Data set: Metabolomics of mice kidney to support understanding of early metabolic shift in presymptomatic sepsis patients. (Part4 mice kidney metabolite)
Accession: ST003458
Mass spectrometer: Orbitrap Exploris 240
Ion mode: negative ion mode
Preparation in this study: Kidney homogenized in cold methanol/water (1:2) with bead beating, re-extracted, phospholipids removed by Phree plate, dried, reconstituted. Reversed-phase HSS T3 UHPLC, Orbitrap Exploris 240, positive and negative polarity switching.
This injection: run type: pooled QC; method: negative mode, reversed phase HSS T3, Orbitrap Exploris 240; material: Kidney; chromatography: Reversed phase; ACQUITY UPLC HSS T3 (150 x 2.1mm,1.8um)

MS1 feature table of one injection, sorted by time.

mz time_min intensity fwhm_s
257.071 1.33 6.4e4 3
182.059 1.34 4.2e5 3
157.931 1.34 3.7e5 4
229.937 1.34 3.5e5 4
609.993 1.34 2.9e5 2
242.080 1.34 2.5e5 3
393.033 1.34 2.4e5 3
189.940 1.34 2.3e5 3
186.934 1.34 2.2e5 4
283.939 1.34 2.0e5 5
136.863 1.34 2.0e5 8
474.151 1.34 1.9e5 3
335.076 1.34 1.6e5 5
325.950 1.34 1.6e5 3
226.801 1.34 1.6e5 3
141.936 1.34 1.6e5 5
424.971 1.34 1.6e5 4
201.071 1.34 1.4e5 3
282.999 1.34 1.3e5 3
579.063 1.34 1.2e5 3
419.969 1.34 1.1e5 2
203.087 1.34 1.1e5 4
560.141 1.34 9.8e4 4
303.921 1.34 9.4e4 5
246.949 1.34 7.3e4 3
305.918 1.34 7.2e4 5
253.010 1.34 6.9e4 4
203.074 1.34 6.3e4 4
414.969 1.34 6.0e4 3
185.947 1.35 3.5e5 4
423.963 1.35 2.9e5 5
102.949 1.35 2.7e5 40
143.952 1.35 2.5e5 5
175.072 1.35 2.4e5 4
233.078 1.35 2.4e5 5
446.155 1.35 2.3e5 3
267.945 1.35 2.2e5 4
175.942 1.35 2.2e5 6
216.099 1.35 2.2e5 3
233.929 1.35 2.1e5 4
118.993 1.35 2.0e5 20
492.112 1.35 2.0e5 3
361.011 1.35 1.7e5 3
581.040 1.35 1.6e5 3
284.918 1.35 1.4e5 3
282.921 1.35 1.4e5 3
266.088 1.35 1.4e5 5
767.069 1.35 1.3e5 3
142.944 1.35 1.2e5 3
600.998 1.35 1.1e5 3
158.931 1.35 7.4e4 3
191.020 1.36 3.5e5 4
459.940 1.36 3.1e5 3
345.864 1.36 2.8e5 5
503.176 1.36 1.9e5 3
152.002 1.36 1.6e5 3
119.035 1.36 1.5e5 3
377.049 1.36 1.4e5 3
313.881 1.36 8.6e4 8
395.010 1.36 5.9e4 3
276.915 1.36 5.6e4 4
152.986 1.37 4.0e5 3
347.861 1.37 3.2e5 5
274.919 1.37 2.1e5 4
283.078 1.37 1.9e5 3
310.895 1.37 1.3e5 3
301.163 1.37 1.2e5 2
312.893 1.37 8.2e4 3
349.857 1.37 7.8e4 5
274.152 1.37 7.6e4 3
259.060 1.37 7.4e4 2
307.892 1.37 7.3e4 4
254.986 1.37 6.9e4 5
114.031 1.37 5.7e4 2
387.986 1.37 5.5e4 7
300.040 1.38 3.5e5 3
187.019 1.38 1.1e5 5
202.084 1.38 1.0e5 4
157.968 1.38 7.0e4 3
428.029 1.38 6.1e4 3
185.963 1.38 5.8e4 3
152.120 1.39 3.1e5 3
145.062 1.39 2.8e5 3
105.019 1.39 2.7e5 3
273.121 1.39 1.6e5 2
263.038 1.39 9.2e4 7
410.178 1.39 8.1e4 3
217.902 1.39 5.4e4 5
146.082 1.40 3.7e5 3
246.110 1.40 2.2e5 3
313.953 1.40 1.3e5 3
315.950 1.40 7.7e4 3
261.073 1.41 4.1e5 3
263.002 1.41 3.5e5 3
184.986 1.41 2.8e5 4
164.836 1.41 2.0e5 5
166.975 1.41 1.1e5 3
112.988 1.41 1.0e5 6
186.983 1.41 8.8e4 3
215.905 1.41 8.1e4 5
339.838 1.41 6.7e4 6
130.999 1.41 6.4e4 3
126.881 1.41 6.2e4 5
244.992 1.41 5.9e4 3
183.848 1.41 5.7e4 5
199.805 1.42 3.5e5 3
255.822 1.42 2.4e5 3
257.819 1.42 2.2e5 4
247.963 1.42 1.7e5 5
271.915 1.42 9.5e4 3
170.833 1.42 8.7e4 4
347.911 1.42 8.2e4 3
259.816 1.42 8.2e4 3
201.802 1.42 7.2e4 3
172.830 1.42 6.2e4 4
259.023 1.42 5.5e4 5
127.870 1.44 4.3e5 3
207.837 1.44 4.1e5 3
205.840 1.44 3.7e5 3
233.078 1.44 3.2e5 3
227.895 1.44 2.2e5 3
219.846 1.44 1.9e5 3
137.899 1.44 1.7e5 3
163.847 1.44 1.5e5 3
161.850 1.44 1.5e5 5
209.834 1.44 1.5e5 3
197.902 1.44 1.3e5 3
221.843 1.44 1.2e5 3
219.863 1.44 9.8e4 3
343.995 1.44 9.5e4 12
187.873 1.44 8.9e4 2
119.908 1.44 7.7e4 3
129.867 1.44 7.3e4 3
168.836 1.44 6.7e4 4
296.918 1.44 6.3e4 3
115.921 1.44 5.8e4 3
165.844 1.44 5.7e4 3
199.899 1.44 5.5e4 3
287.052 1.45 1.2e5 3
111.020 1.45 5.4e4 4
302.147 1.46 3.1e5 3
203.067 1.46 2.1e5 3
185.057 1.46 9.2e4 5
380.168 1.47 4.1e5 3
160.062 1.47 4.0e5 3
220.083 1.47 3.4e5 3
324.094 1.47 3.2e5 3
283.078 1.47 2.8e5 3
259.986 1.47 2.5e5 3
374.042 1.47 2.4e5 3
103.004 1.47 2.2e5 3
119.035 1.47 2.2e5 2
284.046 1.47 1.9e5 3
417.917 1.47 1.9e5 3
388.057 1.47 1.9e5 3
406.112 1.47 1.7e5 3
214.989 1.47 1.7e5 3
266.088 1.47 1.5e5 3
329.044 1.47 1.3e5 3
308.971 1.47 1.1e5 4
384.072 1.47 1.1e5 3
179.056 1.47 1.1e5 3
300.990 1.47 1.1e5 3
101.024 1.47 1.0e5 5
274.105 1.47 1.0e5 3
267.994 1.47 9.5e4 3
352.997 1.47 9.1e4 3
249.957 1.47 8.2e4 3
260.089 1.47 8.0e4 3
142.051 1.47 6.9e4 3
189.940 1.47 6.8e4 3
204.960 1.47 5.6e4 3
344.947 1.49 1.3e5 8
317.020 1.49 1.0e5 4
237.062 1.49 8.1e4 3
195.051 1.50 3.0e5 4
187.019 1.50 1.7e5 3
309.887 1.50 1.6e5 5
311.884 1.50 1.5e5 3
110.958 1.50 1.5e5 2
131.035 1.50 1.3e5 3
183.879 1.50 1.3e5 3
271.915 1.50 1.2e5 3
263.038 1.50 1.2e5 4
178.880 1.50 1.0e5 3
219.009 1.50 9.5e4 3
185.876 1.50 9.0e4 3
216.099 1.50 8.6e4 3
346.944 1.50 8.0e4 6
231.968 1.50 7.0e4 3
159.869 1.50 6.5e4 3
380.924 1.50 5.7e4 4
296.917 1.52 4.3e5 3
155.874 1.52 4.1e5 3
157.872 1.52 2.6e5 3
277.904 1.52 2.0e5 3
298.914 1.52 1.3e5 3
183.848 1.52 1.2e5 5
260.940 1.52 1.1e5 3
185.845 1.52 7.8e4 4
